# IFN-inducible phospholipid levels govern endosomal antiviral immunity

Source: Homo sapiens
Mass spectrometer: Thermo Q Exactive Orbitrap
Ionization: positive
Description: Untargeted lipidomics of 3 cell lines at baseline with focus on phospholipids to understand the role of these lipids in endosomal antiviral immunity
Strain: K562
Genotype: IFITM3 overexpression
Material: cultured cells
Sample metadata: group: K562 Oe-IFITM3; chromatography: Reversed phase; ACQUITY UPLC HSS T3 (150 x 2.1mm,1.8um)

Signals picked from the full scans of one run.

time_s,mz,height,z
628,221.9795,2.7e4,-
628,132.1331,2.2e4,-
628,127.1295,1.4e4,-
628,132.1451,1.3e4,-
628,686.5552,1.1e4,-
629,641.5465,7.7e4,1
629,605.4753,6.5e4,-
629,169.1627,2.5e4,-
629,684.6134,2.4e4,-
629,704.5576,2.2e4,-
629,670.5980,2.2e4,-
629,127.1181,1.8e4,-
629,222.0651,1.4e4,-
629,690.5667,1.4e4,-
629,298.2378,1.3e4,-
629,515.4258,1.1e4,-
629,427.3787,1.0e4,-
630,598.5410,3.2e4,1
630,664.5724,2.4e4,-
630,774.5391,1.8e4,-
630,661.5153,1.5e4,-
630,143.1180,1.3e4,-
630,183.1938,1.2e4,-
631,794.6062,1.2e4,-
632,773.6242,3.7e4,-
632,565.5674,2.1e4,-
632,215.0039,1.5e4,-
632,662.6083,6.2e4,1
632,810.6831,5.1e4,1
632,732.5858,5.0e4,1
632,226.0230,3.8e4,-
632,756.5904,2.6e4,-
632,770.6498,2.4e4,-
632,203.0089,1.8e4,-
632,296.0679,1.6e4,-
632,516.9660,1.4e4,-
632,141.1028,1.3e4,-
632,775.6046,1.3e4,-
632,302.9449,1.1e4,-
634,748.6210,3.7e4,1
